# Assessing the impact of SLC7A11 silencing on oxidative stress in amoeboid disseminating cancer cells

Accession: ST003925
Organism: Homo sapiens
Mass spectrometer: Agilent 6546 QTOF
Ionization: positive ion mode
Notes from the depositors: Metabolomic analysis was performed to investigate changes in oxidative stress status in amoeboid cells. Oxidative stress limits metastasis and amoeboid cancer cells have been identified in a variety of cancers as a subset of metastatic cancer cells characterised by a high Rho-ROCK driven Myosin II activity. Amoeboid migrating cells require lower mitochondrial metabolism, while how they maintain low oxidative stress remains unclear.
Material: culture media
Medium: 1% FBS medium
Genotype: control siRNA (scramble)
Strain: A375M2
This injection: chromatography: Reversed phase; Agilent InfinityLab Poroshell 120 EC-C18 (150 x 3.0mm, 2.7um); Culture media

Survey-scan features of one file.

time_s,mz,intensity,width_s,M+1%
638,272.182,1.7e4,5,-
638,407.988,1.0e4,8,-
638,589.306,8.7e3,7,56
638,820.221,7.3e3,5,-
638,504.175,6.7e3,5,-
639,1020.034,4.8e4,6,63
639,1019.782,4.3e4,6,101
639,816.629,3.9e4,5,-
639,1025.530,3.2e4,5,65
639,815.827,3.0e4,5,74
639,1025.277,2.4e4,6,123
639,1019.529,2.0e4,6,-
639,353.113,1.8e4,5,-
639,820.625,1.7e4,5,-
639,1030.775,1.7e4,5,83
639,270.074,1.5e4,6,-
639,820.423,1.4e4,5,-
639,821.027,1.0e4,5,-
639,1026.279,1.0e4,5,-
639,824.219,9.8e3,5,-
639,384.150,9.6e3,5,-
639,1036.519,9.3e3,4,-
639,776.205,9.2e3,5,-
639,824.018,8.7e3,6,-
639,1036.271,8.0e3,4,127
639,823.610,7.8e3,4,-
639,970.247,7.1e3,7,-
639,970.001,6.8e3,7,-
639,1034.285,6.8e3,4,70
639,1359.370,6.3e3,4,-
640,406.214,4.3e4,5,37
640,1020.781,1.7e4,6,-
640,438.202,1.4e4,4,-
640,798.821,1.3e4,5,-
640,823.820,1.3e4,6,-
640,1025.025,1.3e4,6,-
640,799.020,1.2e4,4,-
640,196.056,1.1e4,4,-
640,273.147,9.8e3,5,-
640,798.621,9.5e3,6,-
640,1029.521,9.4e3,6,74
640,998.274,8.2e3,6,-
640,167.053,7.9e3,4,-
640,297.085,7.9e3,8,-
640,1029.268,7.3e3,7,86
640,776.003,7.2e3,4,-
640,347.062,6.8e3,7,-
640,1359.710,6.5e3,5,-
640,969.759,6.3e3,4,-
641,416.082,4.5e4,6,22
641,789.438,4.2e4,5,40
641,260.183,2.3e4,5,-
641,315.157,1.8e4,6,-
641,1019.541,1.7e4,6,-
641,293.144,1.5e4,5,-
641,197.988,1.4e4,13,-
641,608.007,1.2e4,6,-
641,820.828,1.1e4,6,-
641,701.488,8.1e3,4,-
641,784.484,7.6e3,5,-
641,998.020,6.8e3,5,75
641,132.100,6.2e3,10,-
642,158.025,3.3e4,14,-
642,184.041,2.9e4,13,-
642,586.028,2.6e4,13,27
642,201.067,2.2e4,15,-
642,202.051,2.2e4,13,-
642,212.035,2.1e4,13,-
642,336.149,1.9e4,7,-
642,408.116,1.8e4,5,-
642,128.069,1.4e4,17,-
642,181.095,1.3e4,6,-
642,314.168,1.2e4,9,-
642,213.085,1.1e4,12,-
642,390.156,9.1e3,4,-
642,841.641,9.0e3,8,-
642,250.112,8.1e3,8,-
642,611.319,8.0e3,9,62
642,351.117,7.8e3,5,-
642,344.124,7.6e3,11,-
642,761.989,7.4e3,12,-
642,570.050,6.4e3,8,-
642,353.154,6.3e3,9,-
643,386.134,2.1e4,5,-
643,1051.293,1.9e4,6,65
643,1051.044,1.8e4,6,99
643,841.238,1.6e4,6,-
643,841.434,1.2e4,6,-
643,841.036,1.2e4,6,-
643,481.171,1.1e4,10,-
643,841.448,8.4e3,7,-
643,841.631,8.0e3,8,-
643,1056.540,7.6e3,8,125
643,265.113,7.3e3,10,-
643,509.002,7.1e3,7,-
643,299.066,6.4e3,12,-
644,295.094,3.0e4,8,16
644,842.435,1.1e4,8,-
644,493.035,1.0e4,8,-
644,110.974,1.0e4,9,-
644,807.374,7.7e3,4,-
644,1050.791,7.3e3,7,-
644,1050.807,6.7e3,4,-
644,341.099,6.6e3,6,-
645,261.019,4.7e4,8,18
645,112.111,4.5e4,6,-
645,143.080,4.0e4,6,-
645,198.951,3.8e4,10,-
645,274.095,3.7e4,8,19
645,141.101,3.6e4,7,-
645,183.147,3.0e4,6,15
645,551.233,3.0e4,6,28
645,649.146,2.3e4,6,-
645,158.116,2.2e4,6,-
645,1052.789,2.0e4,8,-
645,113.004,1.9e4,13,-
645,633.178,1.8e4,5,51
645,170.107,1.5e4,5,-
645,114.054,1.4e4,7,-
645,655.162,1.4e4,7,40
645,141.066,1.3e4,7,-
645,535.257,1.3e4,5,-
645,197.058,1.3e4,9,-
645,1053.291,1.2e4,7,-
645,842.635,1.2e4,8,-
645,764.117,1.2e4,9,46
645,138.090,1.2e4,6,-
645,211.386,1.2e4,5,-
645,905.287,1.1e4,4,-
645,502.103,1.0e4,4,-
645,455.078,1.0e4,6,-
645,232.042,1.0e4,12,-
645,727.193,9.8e3,5,-
645,245.093,9.8e3,8,-
645,553.003,9.6e3,8,-
645,748.146,9.2e3,8,-
645,325.121,9.1e3,8,-
645,1020.263,9.0e3,4,-
645,258.097,8.5e3,5,-
645,255.078,8.4e3,9,-
645,211.420,8.0e3,4,-
645,211.402,8.0e3,4,-
645,647.017,7.5e3,8,-
645,747.059,7.3e3,8,-
645,1003.201,7.2e3,4,-
645,227.083,7.2e3,9,-
645,574.984,7.1e3,7,-
645,165.061,7.1e3,7,-
645,731.092,7.0e3,6,-
645,271.073,7.0e3,9,-
645,152.060,6.9e3,8,-
645,374.912,6.6e3,12,-
645,1020.294,6.2e3,7,-
645,929.032,6.1e3,7,-
646,318.139,4.9e4,7,23
646,296.157,1.9e4,6,22
646,825.108,1.8e4,6,46
646,374.034,1.6e4,9,47
646,181.063,1.2e4,8,-
646,842.237,1.1e4,9,-
646,666.206,1.0e4,7,34
646,753.076,1.0e4,7,45
646,251.100,1.0e4,7,-
646,726.172,8.9e3,6,-
646,156.091,8.1e3,6,-
646,100.038,8.0e3,5,-
646,226.075,7.6e3,8,-
646,842.035,6.8e3,6,74
646,929.041,6.8e3,5,-
646,268.044,6.7e3,4,-
646,101.070,6.6e3,5,-
647,833.463,2.4e4,5,47
647,399.024,2.2e4,10,26
647,383.168,1.4e4,5,-
647,428.226,1.4e4,6,52
647,1052.552,1.1e4,9,146
647,374.167,1.0e4,7,-
647,119.918,8.6e3,9,-
647,842.835,7.9e3,6,-
647,940.080,7.7e3,9,62
647,633.331,7.7e3,6,69
647,842.226,7.3e3,9,-
647,136.074,7.1e3,7,-
647,115.053,7.0e3,8,-
647,396.894,6.3e3,12,-
648,197.007,4.8e4,10,17
648,393.007,2.5e4,10,34
648,366.076,1.3e4,13,-
648,923.019,6.5e3,8,47
649,348.235,2.6e4,6,18
649,568.969,1.7e4,10,-
649,1083.804,1.5e4,5,93
649,867.850,1.4e4,5,-
649,265.102,9.9e3,8,-
649,199.052,9.3e3,13,-
649,434.034,8.5e3,8,-
649,1089.301,6.6e3,4,91
649,149.987,6.5e3,9,-
649,1089.545,6.3e3,5,-
650,341.117,4.6e4,12,19
650,260.183,3.9e4,5,-
650,396.149,3.8e4,6,21
650,363.099,3.6e4,11,20
650,410.069,3.3e4,13,20
650,509.148,2.4e4,4,-
650,328.111,2.4e4,14,-
650,1084.054,1.7e4,5,66
650,867.647,1.7e4,5,-
650,867.446,1.6e4,5,-
650,789.239,1.4e4,6,-
650,867.244,1.2e4,5,-
650,655.343,8.7e3,4,-
650,868.045,7.3e3,4,-
651,537.146,3.4e4,5,36
651,708.213,2.6e4,5,33
651,765.211,1.9e4,4,-
651,100.020,1.3e4,13,-
651,877.490,1.3e4,4,-
651,206.050,9.2e3,11,-
651,497.153,8.8e3,6,-
654,803.455,8.0e3,7,-
655,456.175,1.7e4,6,-
656,701.487,1.0e4,5,-
656,478.157,8.7e3,6,-
657,112.111,2.2e4,7,-
657,301.110,1.9e4,6,-
657,183.147,1.8e4,7,-
657,169.131,1.5e4,7,-
657,125.069,1.4e4,6,-
657,551.233,7.7e3,4,-
657,141.064,7.7e3,6,-
658,183.110,8.9e3,6,-
659,230.045,4.7e4,6,-
659,532.119,1.1e4,14,-
660,554.101,4.5e4,15,23
660,212.035,7.9e3,14,-
660,1683.102,6.1e3,6,-
661,537.145,2.0e4,5,-
661,348.113,1.3e4,5,-
662,197.006,9.4e3,11,-
662,709.213,7.1e3,14,-
663,304.209,1.1e4,4,-
664,688.231,8.5e3,14,-
665,386.133,9.5e3,5,-
666,408.115,1.2e4,6,-
666,181.095,1.0e4,6,-
666,390.877,8.5e3,15,-
666,393.006,6.9e3,11,-
667,158.959,1.7e4,17,-
667,440.144,1.5e4,11,33
667,456.174,1.2e4,5,-
667,478.156,8.9e3,5,-
667,116.940,8.2e3,14,-
668,336.188,3.0e4,6,18
668,196.905,2.9e4,17,-
668,290.070,1.5e4,11,-
668,1051.293,1.1e4,6,-
668,1051.042,1.0e4,7,86
668,841.235,9.2e3,7,-
668,841.428,8.0e3,7,-
668,176.969,7.5e3,19,-
668,462.125,7.3e3,9,-
668,841.633,7.1e3,7,-
669,337.078,2.0e4,6,-
669,353.043,9.9e3,14,-
669,841.437,8.8e3,6,-
669,102.924,8.7e3,19,-
669,375.025,8.5e3,11,-
669,1051.534,8.5e3,5,-
669,841.033,7.8e3,4,-
669,1051.786,6.5e3,6,-
669,561.183,6.4e3,19,-
669,431.141,6.3e3,9,-
670,214.915,3.7e4,17,-
670,118.919,2.4e4,14,-
670,273.164,2.1e4,9,-
670,555.140,6.2e3,10,-
671,549.108,1.8e4,6,-
671,889.235,1.2e4,13,47
673,318.138,2.4e4,6,-
674,304.208,1.4e4,5,-
674,967.563,8.2e3,5,-
674,969.130,7.5e3,5,-
674,969.277,7.0e3,4,-
674,904.794,6.7e3,6,-
674,1043.910,6.3e3,5,-
675,353.087,2.2e4,9,23
675,904.725,9.9e3,6,-
675,147.024,9.8e3,8,-
675,606.251,9.7e3,5,-
675,120.079,8.3e3,16,-
675,966.055,7.3e3,6,-
675,965.990,7.3e3,6,-
675,901.657,7.0e3,6,-
675,969.341,6.9e3,7,-
675,628.233,6.8e3,7,-
675,1040.212,6.6e3,4,-
675,965.925,6.3e3,4,-
676,374.110,2.2e4,6,-
676,567.020,1.8e4,10,-
676,162.089,1.8e4,8,-
676,229.130,1.6e4,8,-
676,176.067,1.4e4,10,-
676,103.053,1.3e4,10,-
676,192.045,1.2e4,9,-
676,273.051,1.1e4,9,-
676,234.109,9.8e3,8,-
676,352.129,9.3e3,5,-
676,901.793,8.8e3,4,-
676,523.031,7.7e3,8,-
676,329.059,7.4e3,8,-
676,966.278,6.9e3,4,-
676,1040.455,6.7e3,4,-
676,287.115,6.6e3,8,-
676,966.068,6.5e3,7,-
677,275.135,4.8e4,9,17
677,231.146,3.8e4,9,18
677,257.086,2.9e4,8,22
677,235.105,2.6e4,9,-
677,292.096,2.3e4,9,18
677,112.020,2.3e4,9,-
677,111.090,2.2e4,8,-
677,202.029,2.0e4,9,-
677,199.081,1.9e4,9,-
677,194.061,1.9e4,9,-
677,194.079,1.9e4,10,-
677,239.076,1.5e4,8,-
677,919.124,1.4e4,8,-
677,178.084,1.4e4,8,-
677,142.030,1.1e4,10,-
677,397.075,1.1e4,10,-
677,176.092,1.1e4,7,-
677,218.045,1.1e4,9,-
677,230.137,1.0e4,8,-
677,699.175,9.7e3,6,-
677,157.095,9.3e3,10,-
677,113.106,8.4e3,9,-
677,301.114,7.9e3,9,-
677,158.056,7.7e3,9,-
677,289.097,7.3e3,9,-
677,1013.303,6.5e3,7,86
677,140.068,6.3e3,6,-
677,966.201,6.2e3,6,-
678,116.069,4.5e4,9,-
678,617.238,4.5e4,5,34
678,705.216,3.8e4,6,35
678,220.040,2.8e4,9,-
678,661.226,2.4e4,5,44
678,104.051,2.2e4,10,-
678,391.066,2.1e4,7,-
678,159.089,2.0e4,9,-
678,235.072,1.9e4,10,-
678,203.079,1.9e4,10,-
678,291.112,1.7e4,8,-
678,307.107,1.7e4,11,-
678,743.163,1.7e4,8,-
678,145.076,1.4e4,11,-
678,139.085,1.2e4,9,-
678,216.060,1.1e4,7,-
678,213.097,1.1e4,9,-
678,1095.261,8.4e3,6,84
678,749.179,8.4e3,6,-
678,172.040,7.6e3,9,-
678,317.091,7.2e3,6,-
678,117.064,6.7e3,9,-
678,1057.289,6.4e3,12,-
679,189.067,4.6e4,11,-
679,137.040,1.2e4,8,-
679,143.062,1.1e4,9,-
679,1053.148,7.0e3,4,-
679,185.068,6.8e3,9,-
680,146.060,4.8e4,8,-
680,158.082,2.9e4,4,-
680,130.064,2.5e4,6,-
680,143.071,1.9e4,4,-
680,913.062,1.7e4,4,-
680,913.125,1.6e4,3,-
680,117.055,1.6e4,5,-
680,115.053,1.5e4,7,-
680,978.202,1.4e4,4,-
680,978.063,1.4e4,3,-
680,1053.531,1.4e4,5,-
680,912.993,1.4e4,5,-
680,978.279,1.3e4,5,-
680,978.346,1.3e4,6,-
680,978.421,1.3e4,4,-
680,1053.682,1.2e4,4,-
680,1053.457,1.2e4,5,-
680,1053.299,1.2e4,4,-
680,1141.159,1.2e4,4,-
680,1140.901,1.1e4,4,-
680,912.930,1.1e4,6,-
680,913.184,1.1e4,7,-
680,1053.606,1.0e4,9,-
680,1141.326,9.9e3,5,-
680,1141.227,9.1e3,8,-
680,1244.712,9.1e3,7,-
680,1244.624,7.0e3,7,-
681,118.063,3.6e4,5,-
681,144.079,3.1e4,5,-
